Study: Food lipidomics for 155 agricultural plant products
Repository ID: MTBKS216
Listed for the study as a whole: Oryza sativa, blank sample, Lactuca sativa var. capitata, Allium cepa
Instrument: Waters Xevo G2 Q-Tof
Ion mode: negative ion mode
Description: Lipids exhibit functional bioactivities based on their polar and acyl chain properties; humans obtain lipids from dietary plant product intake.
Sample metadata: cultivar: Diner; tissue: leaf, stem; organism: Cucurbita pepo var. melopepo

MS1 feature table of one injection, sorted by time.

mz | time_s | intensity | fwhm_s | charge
322.7148 | 696 | 3.8e2 | 7 | -
201.9574 | 696 | 2.9e2 | 2 | -
756.4290 | 696 | 2.2e2 | 2 | -
231.9364 | 696 | 1.9e2 | 3 | -
144.8793 | 696 | 3.5e2 | 3 | -
187.9456 | 696 | 3.2e2 | 2 | -
158.9780 | 697 | 6.4e2 | 4 | -
127.0520 | 697 | 2.8e2 | 1 | -
697.4718 | 697 | 2.7e2 | 1 | -
951.5013 | 698 | 4.0e2 | 3 | -
727.4076 | 698 | 2.3e2 | 2 | -
197.8081 | 698 | 4.1e2 | 2 | -
692.4422 | 698 | 4.1e2 | 3 | -
142.8830 | 699 | 2.6e2 | 3 | -
144.8827 | 699 | 6.8e2 | 4 | -
100.9334 | 699 | 8.6e2 | 8 | -
123.0551 | 700 | 2.5e2 | 3 | -
158.9830 | 700 | 2.4e2 | 2 | -
320.7112 | 700 | 4.3e2 | 4 | -
324.7091 | 700 | 3.4e2 | 2 | -
146.9656 | 700 | 2.4e2 | 6 | -
692.4311 | 701 | 4.1e2 | 2 | -
694.4605 | 701 | 3.7e2 | 3 | -
158.9718 | 701 | 4.5e2 | 3 | -
734.4601 | 701 | 2.3e2 | 2 | -
320.7157 | 701 | 3.2e2 | 1 | -
322.7161 | 702 | 3.9e2 | 3 | -
219.8486 | 702 | 2.6e2 | 2 | -
672.4747 | 702 | 3.4e2 | 3 | -
692.4478 | 702 | 3.2e2 | 2 | -
324.7166 | 702 | 2.1e2 | 4 | -
187.9470 | 702 | 2.2e2 | 4 | -
182.8376 | 703 | 2.2e2 | 2 | -
325.1841 | 703 | 1.9e2 | 2 | -
673.4832 | 703 | 5.9e2 | 1 | -
195.8130 | 703 | 2.9e2 | 2 | -
322.7090 | 703 | 2.3e2 | 2 | -
951.5071 | 703 | 2.1e2 | 1 | -
197.8098 | 704 | 5.2e2 | 5 | -
320.7218 | 704 | 3.9e2 | 2 | -
142.8812 | 704 | 3.4e2 | 2 | -
182.8334 | 704 | 1.9e2 | 5 | -
937.5336 | 704 | 5.1e2 | 3 | -
695.4686 | 704 | 4.9e2 | 3 | -
697.4816 | 704 | 4.0e2 | 2 | -
142.8851 | 704 | 2.0e2 | 2 | -
318.7175 | 704 | 2.8e2 | 2 | -
195.8149 | 704 | 2.5e2 | 1 | -
767.4208 | 705 | 2.6e2 | 2 | -
127.0481 | 705 | 2.0e2 | 2 | -
106.0419 | 705 | 2.6e2 | 2 | -
733.4610 | 705 | 2.1e2 | 2 | -
320.7139 | 706 | 5.6e2 | 2 | -
158.9712 | 706 | 4.0e2 | 2 | -
110.0385 | 706 | 2.2e2 | 3 | -
322.7151 | 706 | 6.4e2 | 3 | -
672.4661 | 706 | 4.7e2 | 1 | -
692.4210 | 706 | 3.4e2 | 1 | -
219.8480 | 708 | 3.4e2 | 3 | -
142.8824 | 708 | 2.2e2 | 1 | -
187.9402 | 708 | 2.0e2 | 3 | -
282.9207 | 708 | 2.1e2 | 2 | -
697.4849 | 708 | 3.6e2 | 3 | -
694.4619 | 709 | 3.5e2 | 1 | -
672.4756 | 709 | 5.2e2 | 1 | 1
692.4215 | 709 | 3.9e2 | 1 | -
137.0056 | 709 | 2.9e2 | 1 | -
767.4176 | 709 | 2.4e2 | 2 | -
144.8786 | 709 | 8.3e2 | 2 | -
127.0536 | 709 | 3.2e2 | 3 | -
732.4391 | 709 | 2.8e2 | 2 | -
692.4353 | 710 | 4.1e2 | 5 | -
144.8839 | 710 | 3.6e2 | 3 | -
158.9769 | 710 | 6.3e2 | 7 | -
952.5368 | 711 | 2.6e2 | 1 | -
727.4207 | 711 | 3.8e2 | 2 | -
318.7221 | 711 | 2.0e2 | 3 | -
136.0528 | 711 | 2.9e2 | 2 | -
106.0403 | 711 | 4.6e2 | 2 | -
673.4810 | 711 | 2.7e2 | 5 | -
322.7136 | 712 | 3.0e2 | 2 | -
695.4609 | 712 | 5.2e2 | 1 | -
195.8116 | 712 | 5.9e2 | 2 | -
953.5327 | 712 | 2.2e2 | 2 | -
137.0264 | 712 | 2.0e2 | 2 | -
324.7158 | 713 | 2.8e2 | 1 | -
123.0550 | 713 | 2.7e2 | 4 | -
158.9755 | 713 | 5.2e2 | 1 | -
187.9438 | 713 | 4.5e2 | 3 | -
697.4823 | 713 | 3.9e2 | 2 | 1
157.9330 | 713 | 2.2e2 | 1 | -
197.8090 | 714 | 2.9e2 | 2 | -
100.9357 | 714 | 5.3e2 | 2 | -
106.0377 | 714 | 3.1e2 | 2 | -
951.5345 | 714 | 2.8e2 | 2 | -
789.3974 | 714 | 1.9e2 | 1 | -
112.9990 | 715 | 2.2e2 | 3 | -
148.0521 | 715 | 2.2e2 | 4 | -
672.4659 | 715 | 2.8e2 | 4 | -
195.8110 | 715 | 5.8e2 | 1 | -
